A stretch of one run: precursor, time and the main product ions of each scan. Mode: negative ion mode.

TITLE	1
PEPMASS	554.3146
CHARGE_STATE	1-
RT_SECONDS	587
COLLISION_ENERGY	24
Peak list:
61.987  100%; 92.075  16%; 381.174  11%; 516.777  10%; 96.119  9%; 116.927  9%;
64.929  7%; 50.975  7%
$$$$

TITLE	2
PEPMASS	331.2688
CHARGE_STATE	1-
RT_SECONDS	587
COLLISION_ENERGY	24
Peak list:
331.268  100%; 272.079  16%; 67.033  16%; 112.983  15%; 95.882  13%; 59.028  13%
$$$$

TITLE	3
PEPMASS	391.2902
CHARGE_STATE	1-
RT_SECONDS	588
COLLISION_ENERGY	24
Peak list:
59.013  100%; 331.269  2%; 60.016  1%
$$$$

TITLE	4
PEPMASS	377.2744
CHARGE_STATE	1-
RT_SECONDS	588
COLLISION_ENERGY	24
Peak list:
92.074  100%; 105.127  43%; 250.903  42%; 111.941  42%; 126.157  40%; 115.937  37%
$$$$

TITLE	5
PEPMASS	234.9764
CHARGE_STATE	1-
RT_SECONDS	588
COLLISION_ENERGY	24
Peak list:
59.013  100%; 207.952  6%; 233.155  5%; 191.984  5%; 234.974  3%; 92.075  3%;
61.987  3%; 167.199  3%; 182.170  3%; 149.082  3%; 80.932  3%
$$$$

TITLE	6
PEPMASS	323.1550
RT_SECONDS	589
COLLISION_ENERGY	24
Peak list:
323.156  100%; 255.233  70%; 166.016  35%; 193.164  32%; 70.001  31%
$$$$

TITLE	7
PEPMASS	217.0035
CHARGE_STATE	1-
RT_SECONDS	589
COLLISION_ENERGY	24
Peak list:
171.885  100%; 61.987  70%; 59.012  35%; 125.891  26%; 170.887  26%; 215.010  26%;
217.003  25%; 92.074  25%; 174.992  18%; 116.928  17%; 62.949  9%
$$$$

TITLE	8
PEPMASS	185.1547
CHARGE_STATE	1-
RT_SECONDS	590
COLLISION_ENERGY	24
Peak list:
185.155  100%; 115.920  53%; 183.139  26%; 141.128  26%; 92.072  24%; 59.012  23%;
116.927  20%; 141.091  13%; 182.196  13%; 72.940  12%; 115.913  12%; 65.881  9%
$$$$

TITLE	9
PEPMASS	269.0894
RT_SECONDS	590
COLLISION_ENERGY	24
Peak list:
59.013  100%; 267.235  40%; 98.125  16%; 219.246  16%
$$$$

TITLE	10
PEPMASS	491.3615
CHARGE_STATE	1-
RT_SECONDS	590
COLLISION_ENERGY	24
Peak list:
61.987  100%; 92.073  82%; 318.237  74%; 339.715  69%; 50.067  61%
$$$$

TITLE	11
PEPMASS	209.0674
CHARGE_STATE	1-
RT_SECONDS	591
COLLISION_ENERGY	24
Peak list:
209.067  100%; 61.987  50%; 119.962  34%; 207.012  28%; 76.969  27%; 117.947  22%;
191.057  21%; 177.860  19%; 89.924  18%; 164.894  16%; 74.049  14%
$$$$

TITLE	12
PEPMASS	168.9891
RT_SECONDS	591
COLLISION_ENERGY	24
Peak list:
83.024  100%; 168.989  90%; 61.987  88%; 75.997  17%; 58.066  16%
$$$$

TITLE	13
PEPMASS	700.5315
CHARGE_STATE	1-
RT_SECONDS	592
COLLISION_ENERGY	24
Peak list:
61.987  100%; 281.250  95%; 255.234  25%; 247.993  19%; 223.959  19%; 140.050  19%;
253.215  18%
$$$$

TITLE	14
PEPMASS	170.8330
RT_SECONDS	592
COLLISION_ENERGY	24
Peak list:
170.833  100%; 168.836  47%; 61.987  37%; 125.891  35%; 168.989  27%; 89.023  23%;
127.112  23%; 169.087  21%; 92.076  18%; 134.865  16%; 153.092  13%; 82.988  11%;
55.075  11%
$$$$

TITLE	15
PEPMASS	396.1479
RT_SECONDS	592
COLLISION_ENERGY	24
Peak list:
311.168  100%; 61.987  72%; 363.363  20%; 254.133  20%; 312.175  19%; 78.045  18%;
78.037  15%
$$$$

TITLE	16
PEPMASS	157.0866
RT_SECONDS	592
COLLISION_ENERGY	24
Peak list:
115.920  100%; 100.933  31%; 113.925  22%; 157.086  13%; 98.938  6%; 57.974  4%;
116.927  4%; 59.012  4%; 89.023  3%; 99.925  3%; 113.096  3%; 90.962  2%;
84.087  2%; 111.081  2%
$$$$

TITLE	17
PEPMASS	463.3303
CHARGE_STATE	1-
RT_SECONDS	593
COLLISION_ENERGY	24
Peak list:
59.013  100%; 61.987  51%; 260.184  9%; 59.888  7%
$$$$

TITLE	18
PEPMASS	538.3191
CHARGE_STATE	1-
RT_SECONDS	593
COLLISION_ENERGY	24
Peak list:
61.987  100%; 459.328  18%; 428.917  14%; 101.113  10%
$$$$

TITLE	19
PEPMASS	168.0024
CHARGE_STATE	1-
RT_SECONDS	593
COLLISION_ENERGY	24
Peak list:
83.024  100%; 61.987  78%; 132.868  17%; 59.012  14%; 137.818  12%; 134.940  11%
$$$$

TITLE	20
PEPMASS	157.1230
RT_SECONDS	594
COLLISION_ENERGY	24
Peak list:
115.920  100%; 157.123  36%; 100.933  35%; 113.925  23%; 98.938  7%; 57.974  6%;
89.023  6%; 116.927  5%; 59.012  5%; 99.925  4%; 113.096  3%; 139.075  3%;
155.072  2%; 55.974  2%; 52.961  1%
$$$$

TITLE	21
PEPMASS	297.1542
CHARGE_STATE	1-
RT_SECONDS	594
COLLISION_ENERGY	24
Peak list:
297.154  100%; 295.265  9%; 229.814  3%; 61.987  2%
$$$$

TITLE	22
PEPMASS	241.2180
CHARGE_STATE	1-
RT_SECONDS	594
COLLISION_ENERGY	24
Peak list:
241.218  100%; 61.987  13%; 239.202  6%; 59.013  5%; 71.102  3%
$$$$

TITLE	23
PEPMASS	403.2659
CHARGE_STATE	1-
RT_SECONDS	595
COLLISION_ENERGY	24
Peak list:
403.265  100%; 269.036  14%; 140.885  8%; 182.785  8%
$$$$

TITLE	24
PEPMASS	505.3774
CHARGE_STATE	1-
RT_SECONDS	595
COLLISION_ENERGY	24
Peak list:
59.013  100%; 445.355  7%; 52.908  5%; 64.011  4%
$$$$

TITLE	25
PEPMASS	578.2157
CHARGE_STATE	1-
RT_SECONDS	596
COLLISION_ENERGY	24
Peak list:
61.987  100%; 469.810  23%; 84.105  20%; 418.352  20%; 361.279  18%; 60.895  15%
$$$$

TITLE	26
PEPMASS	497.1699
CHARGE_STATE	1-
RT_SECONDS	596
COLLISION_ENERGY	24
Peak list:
497.167  100%; 226.807  28%; 150.001  25%; 126.938  25%
$$$$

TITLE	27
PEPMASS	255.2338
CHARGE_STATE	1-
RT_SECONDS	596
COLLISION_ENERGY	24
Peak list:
255.233  100%; 253.217  1%
$$$$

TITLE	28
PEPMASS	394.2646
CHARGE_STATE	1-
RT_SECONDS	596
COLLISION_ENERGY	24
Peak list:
59.013  100%; 61.987  50%; 92.074  28%; 325.186  26%; 311.169  19%; 384.834  11%;
374.777  9%; 135.846  8%; 87.124  7%; 51.971  7%
$$$$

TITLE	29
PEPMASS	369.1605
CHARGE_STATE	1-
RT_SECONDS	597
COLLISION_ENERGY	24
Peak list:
83.049  100%; 311.169  23%; 307.715  12%; 172.097  12%
$$$$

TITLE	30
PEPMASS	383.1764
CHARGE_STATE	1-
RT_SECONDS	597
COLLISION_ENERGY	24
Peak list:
59.012  100%; 297.155  27%; 323.155  25%; 61.987  19%; 59.084  11%
$$$$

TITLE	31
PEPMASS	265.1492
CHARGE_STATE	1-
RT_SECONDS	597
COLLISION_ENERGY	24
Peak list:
265.148  100%; 187.207  18%; 252.843  17%; 145.112  16%; 175.952  15%
$$$$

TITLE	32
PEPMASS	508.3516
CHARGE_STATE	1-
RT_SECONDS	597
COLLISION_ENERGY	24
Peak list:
61.987  100%; 59.012  39%; 92.075  13%; 297.152  13%; 475.161  12%
$$$$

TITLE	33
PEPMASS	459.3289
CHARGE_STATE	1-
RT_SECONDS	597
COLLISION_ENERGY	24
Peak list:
459.329  100%; 92.075  30%; 394.370  15%; 220.875  12%; 146.964  12%; 233.958  11%;
252.955  11%; 201.118  11%; 225.142  11%; 210.784  11%; 74.913  10%
$$$$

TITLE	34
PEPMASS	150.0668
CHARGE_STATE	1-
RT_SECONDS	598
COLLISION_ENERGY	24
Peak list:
61.987  100%; 65.013  83%; 118.899  81%; 63.991  76%; 136.016  72%; 92.024  66%;
83.024  63%; 92.075  57%; 150.067  57%; 65.997  50%; 109.017  41%
$$$$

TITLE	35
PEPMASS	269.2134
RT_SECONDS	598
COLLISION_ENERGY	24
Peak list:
269.214  100%; 59.012  61%; 267.234  15%; 255.019  13%; 237.872  12%; 92.075  11%;
125.017  11%; 200.186  10%; 151.881  10%; 90.050  10%
$$$$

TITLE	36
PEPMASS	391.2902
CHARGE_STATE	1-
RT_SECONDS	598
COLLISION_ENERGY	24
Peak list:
59.013  100%; 60.016  3%; 331.271  2%; 92.074  2%
$$$$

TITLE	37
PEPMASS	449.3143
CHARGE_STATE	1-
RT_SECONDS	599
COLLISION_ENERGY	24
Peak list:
92.076  100%; 61.987  63%; 92.071  48%; 210.656  45%; 51.467  40%; 58.348  38%;
71.600  37%; 80.575  36%; 59.253  33%
$$$$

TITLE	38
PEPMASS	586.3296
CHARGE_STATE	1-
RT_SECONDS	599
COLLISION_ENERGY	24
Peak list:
61.987  100%; 255.234  21%; 568.667  8%; 262.881  7%; 215.806  7%; 51.980  5%
$$$$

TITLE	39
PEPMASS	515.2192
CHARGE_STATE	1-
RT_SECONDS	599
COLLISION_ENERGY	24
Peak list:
383.121  100%; 384.118  47%; 483.588  28%; 383.744  28%; 246.744  25%; 97.134  23%;
85.117  22%
$$$$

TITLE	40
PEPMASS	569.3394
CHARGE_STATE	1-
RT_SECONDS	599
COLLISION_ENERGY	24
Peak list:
391.235  100%; 523.328  46%; 121.028  43%; 392.238  37%
$$$$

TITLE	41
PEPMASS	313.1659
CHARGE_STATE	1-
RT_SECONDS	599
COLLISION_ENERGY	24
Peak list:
311.170  100%; 313.168  12%; 61.987  2%; 265.062  2%; 174.891  2%; 80.050  1%
$$$$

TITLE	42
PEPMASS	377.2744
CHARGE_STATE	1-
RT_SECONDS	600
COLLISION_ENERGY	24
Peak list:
92.073  100%; 246.025  47%; 310.808  42%; 330.234  42%; 197.012  41%; 210.241  41%;
196.804  38%
$$$$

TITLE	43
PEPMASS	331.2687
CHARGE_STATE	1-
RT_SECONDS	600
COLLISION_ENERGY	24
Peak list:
331.268  100%; 92.075  33%; 225.194  14%; 51.899  11%
$$$$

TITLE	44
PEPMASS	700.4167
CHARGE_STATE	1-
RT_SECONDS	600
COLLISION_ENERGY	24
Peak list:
61.987  100%; 281.249  77%; 255.233  20%; 414.754  19%; 183.962  19%; 578.561  18%;
92.076  18%; 75.007  16%; 292.789  16%; 143.036  16%; 61.984  15%
$$$$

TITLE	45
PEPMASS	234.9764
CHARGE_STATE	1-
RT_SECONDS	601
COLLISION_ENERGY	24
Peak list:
59.013  100%; 191.984  7%; 207.952  5%; 102.141  3%; 115.972  3%
$$$$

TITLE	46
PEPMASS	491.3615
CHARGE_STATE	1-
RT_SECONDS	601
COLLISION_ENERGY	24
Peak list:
387.880  100%; 430.746  98%; 128.896  92%; 361.153  90%; 446.350  85%; 85.883  79%
$$$$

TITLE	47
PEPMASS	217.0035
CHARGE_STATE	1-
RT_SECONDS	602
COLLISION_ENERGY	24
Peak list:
171.885  100%; 61.987  50%; 59.013  39%; 174.992  34%; 215.010  30%; 170.887  18%;
125.891  15%; 199.851  15%; 217.003  14%
$$$$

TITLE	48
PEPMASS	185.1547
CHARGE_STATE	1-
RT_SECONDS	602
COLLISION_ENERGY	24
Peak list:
185.154  100%; 92.076  41%; 115.920  36%; 59.012  27%; 61.987  22%; 116.927  20%;
183.004  15%; 83.024  15%; 113.067  13%; 159.015  13%
$$$$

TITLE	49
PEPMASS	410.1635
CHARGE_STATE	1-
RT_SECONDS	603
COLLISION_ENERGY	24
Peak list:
325.187  100%; 61.987  38%; 58.848  32%; 325.152  31%; 86.544  25%; 60.414  24%;
64.493  24%; 62.348  23%; 56.394  23%
$$$$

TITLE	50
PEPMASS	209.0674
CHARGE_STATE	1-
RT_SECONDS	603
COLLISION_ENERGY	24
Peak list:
209.067  100%; 61.987  61%; 119.962  40%; 191.057  26%; 90.866  20%; 118.141  20%;
82.107  18%
$$$$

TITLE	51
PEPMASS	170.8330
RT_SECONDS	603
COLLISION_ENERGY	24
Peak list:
170.833  100%; 125.891  44%; 127.112  34%; 61.987  28%; 89.023  27%; 168.836  19%;
168.989  13%; 169.087  13%; 59.012  12%; 129.148  11%; 137.876  10%; 134.019  9%;
148.811  9%
$$$$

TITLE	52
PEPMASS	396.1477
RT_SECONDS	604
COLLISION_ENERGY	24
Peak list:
311.170  100%; 61.987  58%; 339.201  26%; 312.173  24%; 92.075  20%; 76.040  13%;
51.068  12%; 51.043  11%
$$$$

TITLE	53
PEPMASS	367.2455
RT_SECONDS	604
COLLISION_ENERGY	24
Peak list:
61.987  100%; 246.974  70%; 324.932  68%; 349.984  66%; 297.190  63%; 60.069  52%;
51.017  51%
$$$$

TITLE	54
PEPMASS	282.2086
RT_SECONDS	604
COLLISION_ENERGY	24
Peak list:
282.207  100%; 70.918  36%; 185.906  34%
$$$$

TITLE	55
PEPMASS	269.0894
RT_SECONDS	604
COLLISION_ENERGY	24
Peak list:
59.013  100%; 267.234  31%; 113.117  18%; 121.101  17%
$$$$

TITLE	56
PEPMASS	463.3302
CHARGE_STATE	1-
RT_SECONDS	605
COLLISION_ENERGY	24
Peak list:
59.013  100%; 61.987  52%; 447.840  10%; 65.916  10%
$$$$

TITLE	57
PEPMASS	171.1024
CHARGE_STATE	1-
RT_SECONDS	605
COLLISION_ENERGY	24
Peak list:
171.102  100%; 125.891  36%; 127.112  33%; 61.987  33%; 89.023  25%; 59.012  22%;
168.989  22%; 92.072  20%; 168.835  19%; 134.864  16%; 92.077  13%; 81.096  9%
$$$$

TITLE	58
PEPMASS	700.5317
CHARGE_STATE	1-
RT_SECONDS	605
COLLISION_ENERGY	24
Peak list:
281.249  100%; 61.987  91%; 255.235  23%; 188.906  19%; 460.497  17%; 158.885  17%;
80.015  16%; 85.887  14%
$$$$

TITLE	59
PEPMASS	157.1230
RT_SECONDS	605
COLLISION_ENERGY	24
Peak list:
115.920  100%; 157.123  40%; 100.933  30%; 113.925  20%; 98.938  9%; 89.023  5%;
116.927  4%; 59.012  4%; 113.096  4%; 57.974  4%; 92.075  3%; 61.987  2%;
99.924  2%
$$$$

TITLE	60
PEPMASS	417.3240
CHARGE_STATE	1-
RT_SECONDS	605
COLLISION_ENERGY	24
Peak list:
59.013  100%; 415.323  71%; 92.074  21%; 173.793  17%
$$$$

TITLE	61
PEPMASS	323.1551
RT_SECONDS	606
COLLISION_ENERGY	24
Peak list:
323.153  100%; 255.234  46%; 191.056  38%; 70.101  18%; 58.930  17%
$$$$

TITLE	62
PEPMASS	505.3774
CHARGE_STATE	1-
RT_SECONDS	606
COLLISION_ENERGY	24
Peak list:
59.013  100%; 445.353  7%; 459.332  6%; 401.813  5%; 61.987  4%; 173.193  4%;
129.843  4%; 62.976  4%
$$$$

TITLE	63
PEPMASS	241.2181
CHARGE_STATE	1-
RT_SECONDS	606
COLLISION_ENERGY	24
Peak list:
241.218  100%; 61.987  18%; 59.013  6%; 239.201  6%; 92.075  4%; 80.032  3%;
96.927  3%; 55.024  3%
$$$$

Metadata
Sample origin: Homo sapiens
Instrument: Thermo Q Exactive Orbitrap
Sample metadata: strain: THP1; material: cultured cells; genotype: IFITM3 overexpression; group: THP1 Oe-IFITM3; chromatography: Reversed phase; ACQUITY UPLC HSS T3 (150 x 2.1mm,1.8um)
Project: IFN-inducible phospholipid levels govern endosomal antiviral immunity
